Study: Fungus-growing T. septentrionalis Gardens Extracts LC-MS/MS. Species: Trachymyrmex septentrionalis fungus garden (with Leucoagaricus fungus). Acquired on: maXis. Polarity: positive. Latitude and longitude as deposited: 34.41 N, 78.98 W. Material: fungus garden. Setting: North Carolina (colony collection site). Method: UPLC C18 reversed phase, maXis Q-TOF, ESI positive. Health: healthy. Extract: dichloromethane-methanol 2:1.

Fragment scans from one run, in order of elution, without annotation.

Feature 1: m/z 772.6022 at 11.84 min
strong (>30%): 704.614 705.612
medium (5-30%): 706.621
weak (<5%): 167.977 455.351 635.485 678.981 702.590 705.457 726.579 726.611 727.576 749.486 769.228

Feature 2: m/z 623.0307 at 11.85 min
strong (>30%): 393.979 475.990 477.987 540.008 623.022
medium (5-30%): 227.984 309.944 329.957 331.944 413.970 415.981 455.994 558.003 620.379

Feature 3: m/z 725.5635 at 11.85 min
strong (>30%): 447.340 725.565
medium (5-30%): 151.024 187.031 234.048 541.269 551.329 561.483 583.488 584.459 642.952 685.440 686.416 702.151

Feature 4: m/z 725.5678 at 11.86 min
strong (>30%): 447.339 725.568
medium (5-30%): 119.030 124.937 145.105 197.047 249.186 327.177 447.507 448.351 622.252 673.643 681.787 685.426

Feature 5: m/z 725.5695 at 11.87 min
strong (>30%): 725.566
medium (5-30%): 133.102 202.034 241.076 312.295 335.244 445.089 447.335 521.038 662.561 685.439 686.437 723.631 723.990

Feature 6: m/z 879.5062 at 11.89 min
strong (>30%): 601.206
medium (5-30%): 152.987 208.104 226.957 356.141 405.338 407.288 439.120 525.355 528.159 592.453 602.227 604.213 879.510

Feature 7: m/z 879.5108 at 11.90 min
strong (>30%): 601.201 602.208
medium (5-30%): 174.947 217.198 315.160 513.254 514.224 587.561 603.217 771.992 783.202 861.083 875.661 879.517

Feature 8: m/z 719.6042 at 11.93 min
strong (>30%): 120.965 315.015 411.354 437.185 439.207 461.206 462.232 463.362 464.244 464.361 600.508 615.466 717.441 717.576

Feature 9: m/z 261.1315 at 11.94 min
strong (>30%): 261.130
medium (5-30%): 161.101 172.071 192.870 210.887 217.023 218.081 218.892 222.976 228.892 230.865 259.107
weak (<5%): 116.967 237.202

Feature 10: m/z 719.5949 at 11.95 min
strong (>30%): 719.603
medium (5-30%): 137.137 195.008 226.952 280.217 314.271 337.285 437.203 455.218 461.196 463.365 649.577 717.442 717.570

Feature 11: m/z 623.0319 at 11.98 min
strong (>30%): 540.002 623.028
medium (5-30%): 244.929 289.938 290.923 393.974 413.982 416.967 456.007 476.006 477.982 541.014 558.025 559.038

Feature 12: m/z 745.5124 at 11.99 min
strong (>30%): 195.002 745.516
medium (5-30%): 133.967 184.090 185.079 194.966 249.070 355.237 440.208 462.206 549.309 584.408 675.577 676.621

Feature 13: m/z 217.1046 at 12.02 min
strong (>30%): 217.107
medium (5-30%): 171.997 175.122 177.139 215.135

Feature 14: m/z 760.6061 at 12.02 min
strong (>30%): 692.619 693.623 694.625
medium (5-30%): 164.032 167.984 177.091 287.182 335.214 353.155 456.336 714.591 756.496 757.498 757.585

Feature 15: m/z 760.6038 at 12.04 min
strong (>30%): 692.622
medium (5-30%): 162.978 164.010 194.996 363.059 502.237 693.536 693.621 694.625 696.513 714.595 726.545 758.566 760.594

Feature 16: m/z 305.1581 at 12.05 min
strong (>30%): 201.155 253.903

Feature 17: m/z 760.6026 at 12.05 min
strong (>30%): 692.618
medium (5-30%): 120.968 184.067 185.068 195.000 326.270 349.188 350.225 470.322 638.158 693.621 694.616
weak (<5%): 728.471 733.495

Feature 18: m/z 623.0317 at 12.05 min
strong (>30%): 540.004 558.011 621.410 623.034
medium (5-30%): 225.107 265.943 329.963 331.959 351.962 393.967 413.973 455.989 517.398 519.986

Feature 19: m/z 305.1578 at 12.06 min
strong (>30%): 305.156
medium (5-30%): 128.964 133.973 146.095 175.980 204.094 303.139
weak (<5%): 176.143 246.214

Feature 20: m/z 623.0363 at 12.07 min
strong (>30%): 540.006 623.031
medium (5-30%): 212.072 311.941 345.181 351.957 353.964 393.971 413.980 471.490 477.987 540.050 620.220 620.434

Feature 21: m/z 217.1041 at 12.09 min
strong (>30%): 217.105
medium (5-30%): 155.970 158.099 161.022 163.121 163.143
weak (<5%): 114.023

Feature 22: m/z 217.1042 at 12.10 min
strong (>30%): 217.103
medium (5-30%): 145.083 174.105 175.125 214.138
weak (<5%): 176.104 197.109

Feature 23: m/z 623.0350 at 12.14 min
strong (>30%): 540.009 558.022 623.029
medium (5-30%): 269.938 289.944 371.969 393.969 415.971 416.971 455.980 475.995 477.986 478.974 541.012

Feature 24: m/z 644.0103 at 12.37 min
strong (>30%): 644.010
medium (5-30%): 135.081 243.925 275.113 276.850 369.710 401.029 457.695 494.002 522.741 582.013 600.726 618.939 622.002

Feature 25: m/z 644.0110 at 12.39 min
strong (>30%): 644.012
medium (5-30%): 115.967 188.900 206.887 231.945 239.038 304.150 352.760 376.806 377.763 399.752 450.822 477.262 615.273

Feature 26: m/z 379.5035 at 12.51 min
strong (>30%): 115.959 133.970 286.982
medium (5-30%): 113.954 190.874 204.887 229.919 258.827 267.967 297.986 308.915 317.007 334.901 335.868

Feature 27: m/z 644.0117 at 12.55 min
strong (>30%): 644.007
medium (5-30%): 172.868 214.917 231.891 250.843 250.933 299.921 317.830 319.807 342.807 370.884 381.823 514.777 602.025

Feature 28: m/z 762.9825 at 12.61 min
strong (>30%): 540.005 602.022 677.961 695.987 721.946 739.967
medium (5-30%): 309.965 326.795 531.067 564.023 590.484 655.949 696.972 722.963

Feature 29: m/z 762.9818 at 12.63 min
strong (>30%): 602.025 677.968 695.993 721.951 739.960
medium (5-30%): 203.907 230.884 477.990 540.014 559.679 675.972 678.965 711.922 722.961

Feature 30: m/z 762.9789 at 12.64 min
strong (>30%): 602.021 677.970 695.976 721.959 739.972
medium (5-30%): 528.845 540.010 584.026 622.025 669.026 675.982 693.971 696.971 705.991

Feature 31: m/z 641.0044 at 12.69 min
strong (>30%): 220.935 231.891 318.825 470.158 500.778 503.383 517.988 533.469 538.011 543.708 572.676 580.394 602.023 622.023

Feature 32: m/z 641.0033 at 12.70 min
strong (>30%): 602.026
medium (5-30%): 143.999 329.994 424.855 524.150 541.029 541.403 544.631 545.010 548.139 551.401 556.014 595.136 622.044

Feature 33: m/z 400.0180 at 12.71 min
strong (>30%): 115.959 133.969
medium (5-30%): 115.989 116.963 117.961 131.975 177.980 277.967 316.982 317.983 327.983 339.985 340.979 395.960

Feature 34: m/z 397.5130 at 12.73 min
strong (>30%): 115.960 133.969
medium (5-30%): 113.964 117.960 151.979 159.967 247.936 277.970 286.967 311.948 317.988 328.980 338.990 348.991

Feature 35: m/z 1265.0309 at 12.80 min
strong (>30%): 644.007
medium (5-30%): 323.905 458.901 480.769 524.691 619.733 622.014 622.053 643.954 645.006 774.146 881.188 1107.387 1108.661

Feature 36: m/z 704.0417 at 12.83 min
strong (>30%): 644.009
medium (5-30%): 300.812 315.946 353.808 380.997 452.813 460.010 477.706 506.734 585.381 602.025 603.007 621.960 622.024

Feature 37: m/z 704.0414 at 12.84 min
strong (>30%): 644.009
medium (5-30%): 174.900 409.256 412.733 489.724 542.861 582.026 593.961 594.614 602.026 602.934 643.929 645.036 685.966

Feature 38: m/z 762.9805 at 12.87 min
strong (>30%): 677.964 695.975 721.962
medium (5-30%): 332.239 411.985 455.985 457.985 540.000 602.018 617.629 622.021 719.970 723.963 739.972

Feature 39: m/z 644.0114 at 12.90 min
strong (>30%): 644.014
medium (5-30%): 199.084 296.135 300.836 311.979 340.997 351.882 381.329 398.822 462.899 478.197 581.998 602.024 622.032

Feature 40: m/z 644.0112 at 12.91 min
strong (>30%): 602.024 644.011
medium (5-30%): 190.967 273.842 316.955 402.782 432.822 436.051 582.016 599.994 602.112 603.022 605.029 639.999

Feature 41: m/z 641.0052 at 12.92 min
strong (>30%): 602.017 641.015
medium (5-30%): 243.924 334.847 508.823 534.965 540.004 541.123 543.170 580.939 586.945 604.057 617.043 637.990

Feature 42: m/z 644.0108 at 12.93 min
strong (>30%): 602.018 644.013
medium (5-30%): 270.917 290.907 309.948 310.997 395.970 416.769 426.804 541.010 582.011 604.062 637.941 639.964

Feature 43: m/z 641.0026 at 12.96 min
strong (>30%): 515.690 602.018
medium (5-30%): 210.969 273.897 328.767 340.853 394.957 454.014 460.706 519.976 542.004 603.018 622.052 640.993

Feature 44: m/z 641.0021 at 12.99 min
strong (>30%): 602.020 641.004
medium (5-30%): 269.968 304.852 368.396 526.898 530.673 534.710 553.702 581.890 599.941 601.604 603.012 622.028

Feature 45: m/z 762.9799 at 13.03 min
strong (>30%): 602.027 677.964 695.972 721.961 739.961
medium (5-30%): 361.928 458.073 540.008 622.022 655.976 657.976 678.965 722.970 737.955

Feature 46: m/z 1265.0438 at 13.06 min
strong (>30%): 644.010
medium (5-30%): 354.925 374.929 418.690 622.029 623.052 643.885 644.155 644.459 677.020 679.985 971.718 1021.710 1130.630

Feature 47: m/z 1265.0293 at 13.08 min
strong (>30%): 644.010
medium (5-30%): 125.031 337.307 588.669 622.011 638.691 646.181 660.968 753.399 828.161 902.814 939.817 1197.943 1199.810

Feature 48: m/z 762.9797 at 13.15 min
strong (>30%): 602.024 677.964 695.978 721.952 739.975
medium (5-30%): 237.003 435.975 555.119 622.039 656.961 678.916 693.976 719.964 722.967

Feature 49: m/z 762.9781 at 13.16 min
strong (>30%): 602.023 622.024 677.964 695.973 721.953 722.980 739.966
medium (5-30%): 349.982 361.287 428.810 539.991 675.966 678.961 696.982

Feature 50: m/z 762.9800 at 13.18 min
strong (>30%): 677.966 695.972 721.943 739.968
medium (5-30%): 395.980 412.955 455.990 500.986 540.016 582.017 596.900 658.048 675.961 678.976

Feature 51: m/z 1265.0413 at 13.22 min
strong (>30%): 644.012
medium (5-30%): 397.714 471.811 584.861 598.821 622.058 623.024 631.873 644.269 645.015 646.020 660.641 719.959 940.964

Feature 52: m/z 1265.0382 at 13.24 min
strong (>30%): 644.012
medium (5-30%): 529.166 559.873 567.120 571.662 622.023 625.320 642.927 643.889 644.995 647.775 653.357 922.759 939.357

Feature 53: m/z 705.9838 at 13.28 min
strong (>30%): 602.023 644.008
medium (5-30%): 346.862 461.985 515.928 541.170 603.044 622.005 645.032 665.978 672.700 677.979 685.994 703.974

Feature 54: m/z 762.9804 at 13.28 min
strong (>30%): 602.019 677.963 695.982 721.954 739.972
medium (5-30%): 140.068 353.960 463.881 478.987 518.321 540.015 562.654 622.033 696.982

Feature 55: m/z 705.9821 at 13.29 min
strong (>30%): 602.013 644.016 705.991
medium (5-30%): 393.951 436.009 518.019 567.720 573.955 582.016 622.184 639.963 645.015 645.986 677.987

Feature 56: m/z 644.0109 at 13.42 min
strong (>30%): 602.029 644.007
medium (5-30%): 249.936 270.050 405.008 430.258 458.982 475.728 493.717 518.029 562.057 581.945 619.962 637.964

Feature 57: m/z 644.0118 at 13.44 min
strong (>30%): 602.023 644.012
medium (5-30%): 256.917 311.952 427.782 435.863 445.114 475.991 541.067 559.101 582.018 582.048 637.973 639.935

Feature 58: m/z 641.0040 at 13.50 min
strong (>30%): 602.028
medium (5-30%): 184.995 204.977 242.910 255.976 312.997 331.223 371.972 535.752 537.647 562.005 600.229 603.032 619.960

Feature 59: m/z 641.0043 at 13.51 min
strong (>30%): 602.027 603.026
medium (5-30%): 319.995 347.972 355.840 369.025 416.294 453.194 542.910 560.986 582.010 624.039 637.978 640.995

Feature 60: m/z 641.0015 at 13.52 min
strong (>30%): 602.019
medium (5-30%): 248.914 504.682 530.739 539.998 542.008 577.026 583.016 601.906 602.075 603.009 603.050 622.036 641.001

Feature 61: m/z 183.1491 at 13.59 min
strong (>30%): 97.969
medium (5-30%): 95.970 113.962 116.975 128.936 161.905
weak (<5%): 129.963

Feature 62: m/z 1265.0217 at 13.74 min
strong (>30%): 644.011
medium (5-30%): 380.004 413.275 535.589 559.669 581.422 639.687 641.079 643.959 644.923 645.000 645.032 752.074 1058.641

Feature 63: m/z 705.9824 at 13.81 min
strong (>30%): 644.018 705.990
medium (5-30%): 385.030 414.262 490.015 491.922 535.847 562.001 583.051 602.007 617.669 622.028 645.020 695.950

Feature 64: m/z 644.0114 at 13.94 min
strong (>30%): 602.012 644.010
medium (5-30%): 247.900 254.934 270.953 464.011 473.917 541.997 582.034 599.106 599.922 617.969 637.973 639.977

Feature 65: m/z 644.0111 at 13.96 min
strong (>30%): 602.024 644.008
medium (5-30%): 127.989 194.943 206.977 270.969 309.991 380.364 522.002 558.031 603.035 639.970 641.463 641.880

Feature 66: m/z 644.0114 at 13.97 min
strong (>30%): 602.022 644.006
medium (5-30%): 274.933 324.842 351.949 371.982 484.865 519.990 540.003 598.855 603.021 617.961 619.943 639.975
